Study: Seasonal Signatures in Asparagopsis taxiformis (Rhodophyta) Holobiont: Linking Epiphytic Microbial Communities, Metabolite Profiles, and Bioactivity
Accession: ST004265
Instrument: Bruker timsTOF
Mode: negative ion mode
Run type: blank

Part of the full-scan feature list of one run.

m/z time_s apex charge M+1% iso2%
517.281 645 2.9e3 - - -
480.307 645 2.3e3 - - -
449.295 647 7.2e4 1 38 -
732.295 647 6.1e3 - - -
366.166 647 5.3e3 - - -
127.002 647 2.4e3 - - -
526.313 647 1.7e3 - - -
625.399 647 1.7e3 - - -
487.365 647 1.6e3 - - -
654.303 649 6.6e4 1 28 -
162.983 649 1.9e4 - - -
534.304 649 6.4e3 - - -
487.269 649 2.7e3 - - -
367.163 649 2.4e3 - - -
773.633 649 2.3e3 - - -
433.263 649 2.2e3 - - -
761.578 650 4.7e3 1 66 44
241.075 650 4.5e3 - - -
760.621 650 2.1e3 - - -
773.540 650 2.1e3 - - -
404.328 650 1.8e3 - - -
473.282 650 1.6e3 - - -
529.463 652 4.0e5 1 37 7
417.341 652 1.1e4 - - -
357.320 652 6.0e3 1 31 -
141.017 652 5.8e3 - - -
539.327 652 4.7e3 - - -
536.353 652 4.2e3 - - -
611.384 652 3.6e3 - - -
657.335 652 2.4e3 - - -
343.268 652 2.3e3 - - -
511.261 652 2.2e3 - - -
237.099 652 1.9e3 - - -
473.386 654 3.2e5 1 37 12
519.391 654 2.6e5 1 39 13
533.407 654 2.1e5 1 42 14
534.355 654 3.2e4 - - -
786.673 654 1.8e4 1 47 18
642.576 654 1.4e4 1 37 -
832.678 654 4.9e3 - - -
479.305 654 4.8e3 - - -
501.417 654 4.1e3 - - -
671.296 654 2.3e3 - - -
554.363 654 2.2e3 - - -
671.351 654 2.0e3 - - -
216.833 654 1.8e3 - - -
236.106 654 1.6e3 - - -
617.483 655 8.3e4 1 55 22
485.272 655 5.8e3 1 37 -
403.325 655 4.9e3 - - -
730.628 655 4.5e3 1 44 -
565.440 655 3.8e3 1 45 42
299.045 655 3.6e3 - - -
845.636 655 2.8e3 1 76 45
569.283 655 2.3e3 - - -
735.528 655 2.2e3 1 63 -
477.388 655 1.9e3 - - -
320.999 655 1.8e3 - - -
522.393 657 8.7e3 1 24 -
672.274 657 8.2e3 1 35 -
527.448 657 5.0e3 - - -
221.067 657 4.7e3 - - -
157.124 657 3.2e3 - - -
702.545 657 3.0e3 - - -
645.513 657 1.6e3 - - -
701.594 659 1.0e5 1 54 22
533.352 659 7.0e4 - - -
239.078 659 3.6e4 - - -
484.306 659 3.6e4 1 26 -
282.281 659 3.3e4 1 21 -
785.670 659 2.6e4 - - -
551.363 659 2.6e4 1 46 -
641.574 659 2.6e4 - - -
535.353 659 1.3e4 - - -
715.610 659 1.2e4 - - -
161.101 659 9.3e3 - - -
547.422 659 8.1e3 1 39 21
509.262 659 6.8e3 1 51 -
597.369 659 6.3e3 - - -
172.958 659 5.2e3 - - -
549.384 659 5.1e3 1 46 -
359.015 659 3.9e3 - - -
656.309 659 3.1e3 - - -
462.359 659 2.5e3 - - -
833.678 659 2.4e3 - - -
313.079 659 2.3e3 - - -
144.965 659 2.1e3 - - -
708.251 659 1.9e3 - - -
391.021 659 1.9e3 - - -
531.373 659 1.9e3 - - -
914.694 659 1.8e3 - - -
253.094 659 1.7e3 - - -
686.309 661 1.8e5 1 30 6
700.325 661 1.2e5 1 33 6
126.905 661 1.1e5 - - -
687.579 661 1.0e5 1 52 25
579.358 661 2.6e4 - - -
676.280 661 2.2e4 1 32 30
365.165 661 1.6e4 - - -
516.288 661 1.4e4 - - -
729.626 661 7.6e3 - - -
640.303 661 7.4e3 1 31 -
476.276 661 6.6e3 1 29 -
496.283 661 5.2e3 - - -
997.431 661 4.1e3 1 60 45
556.303 661 3.1e3 - - -
405.038 661 3.0e3 - - -
680.319 661 2.9e3 - - -
443.142 661 2.9e3 - - -
717.611 661 2.9e3 - - -
973.386 661 2.7e3 1 47 75
363.185 661 2.5e3 - - -
332.296 661 2.4e3 - - -
669.605 661 2.2e3 - - -
536.296 661 2.0e3 - - -
456.270 661 1.9e3 - - -
305.198 662 5.6e4 1 25 9
593.374 662 2.7e4 1 45 22
611.330 662 1.4e4 1 49 26
476.387 662 1.0e4 - - -
677.450 662 8.7e3 1 61 34
831.675 662 7.2e3 - - -
620.484 662 5.9e3 1 37 -
182.989 662 5.5e3 - - -
701.543 662 5.0e3 - - -
118.927 662 4.1e3 - - -
561.438 662 3.9e3 1 43 -
983.415 662 2.6e3 - - -
365.219 662 2.3e3 - - -
288.779 662 1.7e3 - - -
937.411 662 1.7e3 - - -
116.929 664 1.2e5 - - -
240.079 664 6.1e3 - - -
553.363 664 6.1e3 - - -
663.488 664 5.7e3 1 52 28
737.470 664 3.7e3 1 66 -
665.536 664 3.6e3 1 47 -
813.573 664 2.8e3 - - -
598.370 664 2.7e3 - - -
232.925 664 2.7e3 - - -
605.446 664 1.9e3 - - -
130.993 664 1.6e3 - - -
580.360 665 1.1e4 1 44 16
716.613 665 6.8e3 - - -
451.452 665 5.1e3 - - -
759.618 665 3.2e3 - - -
380.715 665 3.0e3 - - -
674.289 665 2.6e3 - - -
425.186 665 2.0e3 - - -
612.386 665 2.0e3 - - -
765.557 665 1.7e3 - - -
117.929 666 1.5e4 - - -
114.934 666 6.7e3 - - -
723.455 666 3.6e3 1 59 -
311.118 666 2.4e3 - - -
528.451 666 2.3e3 - - -
799.557 666 2.3e3 - - -
779.575 666 1.9e3 - - -
311.296 668 8.0e3 - - -
154.948 668 4.8e3 - - -
732.594 668 1.8e3 - - -
118.919 669 1.4e4 - - -
452.456 669 1.9e3 - - -
634.296 670 1.9e3 - - -
678.605 672 6.6e3 1 45 -
130.944 672 4.6e3 - - -
325.010 672 3.7e3 - - -
337.312 672 3.2e3 - - -
738.625 672 2.9e3 1 53 -
292.892 672 2.4e3 - - -
221.155 672 2.3e3 - - -
638.309 674 1.8e3 - - -
434.309 675 2.7e4 1 23 -
343.021 675 2.8e3 - - -
725.614 675 1.8e3 - - -
666.240 677 9.0e3 1 32 40
668.318 677 8.5e3 1 36 -
714.581 677 5.9e3 - - -
682.333 677 5.2e3 1 33 -
550.334 677 3.0e3 - - -
536.318 677 2.6e3 - - -
663.520 677 2.0e3 - - -
570.244 677 1.7e3 - - -
717.579 677 1.6e3 - - -
690.284 678 9.3e4 1 30 5
676.271 678 4.7e4 1 29 -
284.260 678 3.1e4 1 21 -
662.327 678 2.8e3 1 56 -
100.934 679 9.0e3 - - -
724.610 679 3.3e3 - - -
254.250 679 3.1e3 - - -
658.278 682 2.9e4 1 33 6
672.294 682 1.7e4 1 35 -
678.278 682 6.2e3 - - -
716.583 682 3.3e3 - - -
648.249 682 2.8e3 - - -
391.022 682 2.7e3 - - -
305.004 682 2.7e3 - - -
332.297 682 2.2e3 - - -
488.258 682 1.8e3 - - -
686.309 684 1.5e5 1 31 6
700.325 684 8.1e4 1 33 5
680.318 684 1.2e4 1 41 -
516.288 684 9.8e3 1 32 -
640.304 684 7.0e3 1 30 -
666.303 684 6.6e3 1 39 -
476.276 684 4.9e3 1 30 -
496.283 684 4.4e3 - - -
556.302 684 3.1e3 - - -
405.037 684 2.5e3 - - -
345.017 684 2.3e3 - - -
234.921 695 2.6e3 - - -
152.884 696 1.8e3 - - -
236.917 697 2.8e4 - - -
376.857 697 2.8e3 - - -
174.887 697 2.2e3 - - -
237.916 698 4.3e3 - - -
176.950 698 3.8e3 - - -
298.879 698 3.2e3 - - -
239.912 698 2.7e3 - - -
174.954 698 2.1e3 - - -
156.944 698 1.9e3 - - -
238.913 700 1.7e4 - - -
318.886 700 6.2e3 - - -
320.882 700 3.6e3 - - -
378.852 700 2.9e3 - - -
300.875 700 2.5e3 - - -
132.900 700 1.7e3 - - -
134.895 701 3.1e4 - - -
276.875 701 1.6e4 - - -
122.970 701 1.4e4 - - -
178.945 701 9.0e3 - - -
118.925 701 8.8e3 - - -
277.875 701 3.4e3 - - -
136.892 702 1.1e4 - - -
200.893 702 6.2e3 - - -
180.941 702 5.3e3 - - -
240.909 702 4.6e3 - - -
278.872 702 3.8e3 - - -
135.895 702 3.6e3 - - -
100.968 702 2.6e3 - - -
416.815 702 2.4e3 - - -
316.890 702 1.6e3 - - -
380.849 703 1.6e3 - - -
198.897 704 4.2e3 - - -
158.939 704 3.4e3 - - -
134.973 705 2.2e3 - - -
180.927 706 3.1e3 - - -
354.857 706 2.8e3 - - -
196.903 707 4.2e3 - - -
119.947 707 2.2e3 - - -
156.955 707 1.7e3 - - -
274.880 708 2.8e3 - - -
304.858 708 1.6e3 - - -
288.889 712 2.0e3 - - -
286.891 713 4.5e3 - - -
248.896 713 2.1e3 - - -
352.862 714 6.8e3 - - -
118.952 714 5.9e3 - - -
246.899 714 5.9e3 - - -
392.856 716 4.3e3 - - -
458.828 716 2.8e3 - - -
116.973 716 2.5e3 - - -
556.799 718 1.7e3 - - -
540.820 720 2.3e3 - - -
120.949 720 2.0e3 - - -
474.848 720 1.9e3 - - -
240.871 721 2.1e3 - - -
272.884 722 4.5e3 - - -
194.906 723 3.1e4 - - -
195.906 723 5.2e3 - - -
176.896 723 3.6e3 - - -
434.855 725 3.7e3 - - -
162.893 725 1.9e3 - - -
394.853 725 1.8e3 - - -
244.875 726 3.7e3 - - -
522.807 726 2.9e3 - - -
840.699 726 2.3e3 - - -
456.805 726 2.0e3 - - -
115.921 726 1.8e3 - - -
184.968 726 1.8e3 - - -
771.745 728 2.1e3 - - -
646.787 728 1.9e3 - - -
652.790 728 1.8e3 - - -
758.753 728 1.6e3 - - -
612.798 729 1.3e4 - - -
579.813 729 4.9e3 - - -
284.868 729 2.5e3 - - -
587.800 729 2.2e3 - - -
381.874 729 1.7e3 - - -
335.900 729 1.6e3 - - -
824.726 731 7.2e3 - - -
665.780 731 5.0e3 - - -
416.900 731 3.3e3 - - -
930.690 731 3.2e3 - - -
726.749 731 1.9e3 - - -
416.843 732 6.1e3 - - -
546.826 732 6.0e3 - - -
718.762 732 5.6e3 - - -
559.816 732 3.5e3 - - -
375.856 732 2.9e3 - - -
395.851 732 2.0e3 - - -
428.854 732 1.8e3 - - -
734.736 732 1.6e3 - - -
144.976 733 1.8e4 - - -
312.915 733 1.4e4 - - -
506.833 733 1.3e4 - - -
347.887 733 1.2e4 - - -
456.835 733 4.6e3 - - -
685.777 733 3.4e3 - - -
355.874 733 2.9e3 - - -
246.943 733 2.8e3 - - -
562.801 733 2.5e3 - - -
373.886 733 2.3e3 - - -
390.832 733 2.0e3 - - -
401.371 733 1.9e3 - - -
192.912 733 1.9e3 - - -
567.803 733 1.7e3 - - -
351.891 733 1.6e3 - - -
626.791 733 1.6e3 - - -
746.747 733 1.6e3 - - -
400.869 734 4.3e4 - - -
188.940 734 3.2e4 - - -
350.871 734 5.0e3 - - -
632.795 734 4.4e3 - - -
673.767 734 2.4e3 - - -
334.897 735 3.5e4 - - -
206.950 735 1.8e4 - - -
100.986 735 1.5e4 - - -
367.883 735 1.0e4 1 19 -
162.960 735 4.6e3 - - -
640.782 735 3.5e3 - - -
310.936 735 3.0e3 - - -
620.785 735 2.7e3 - - -
628.772 735 2.5e3 - - -
482.871 735 2.1e3 - - -
738.759 735 2.1e3 - - -
156.921 735 1.6e3 - - -
228.932 736 2.5e4 - - -
294.904 736 2.5e4 - - -
440.861 736 1.8e4 1 7 -
384.877 736 4.4e3 - - -
376.907 736 3.9e3 - - -
270.943 736 3.0e3 - - -
178.963 736 1.7e3 - - -
408.856 737 4.1e3 - - -
401.871 737 3.8e3 - - -
375.870 737 3.6e3 - - -
580.814 737 2.2e3 - - -
178.903 738 2.2e3 - - -
350.840 738 2.1e3 - - -
364.877 738 1.8e3 - - -
596.787 738 1.6e3 - - -
693.764 739 1.9e3 - - -
160.950 739 1.7e3 - - -
641.779 739 1.7e3 - - -
138.911 740 2.4e3 - - -
166.958 740 2.0e3 - - -
348.888 741 1.7e3 - - -
417.862 742 4.2e3 - - -
310.878 742 3.7e3 - - -
204.971 742 2.4e3 - - -
425.849 743 1.6e3 - - -
140.978 744 4.4e3 - - -
470.842 747 1.8e3 - - -
436.844 748 2.2e3 - - -
370.874 750 2.1e3 - - -
534.816 753 1.6e3 - - -
264.909 759 2.1e3 - - -
172.958 769 1.6e3 - - -
154.948 776 2.1e3 - - -
224.916 781 1.7e3 - - -
142.996 790 1.9e3 - - -
141.017 792 5.6e3 - - -
217.003 796 2.8e3 - - -
328.881 808 4.6e3 - - -
311.892 810 1.7e3 - - -
364.875 811 2.3e3 - - -
306.898 811 1.7e3 - - -
156.943 811 1.6e3 - - -
397.860 812 2.0e3 - - -
291.896 812 1.8e3 - - -
222.915 813 4.4e3 - - -
288.888 814 2.0e3 - - -
344.878 814 1.9e3 - - -
416.899 814 1.9e3 - - -
450.840 814 1.8e3 - - -
394.851 816 4.2e3 - - -
347.887 816 2.8e3 - - -
500.816 817 2.5e3 - - -
612.797 817 2.0e3 - - -
408.856 817 1.6e3 - - -
367.883 818 2.1e3 - - -
440.861 819 6.0e3 - - -
456.835 819 2.2e3 - - -
246.943 819 1.7e3 - - -
144.965 820 3.9e3 - - -
244.906 821 3.7e3 - - -
299.045 821 3.2e3 - - -
407.016 822 3.0e3 - - -
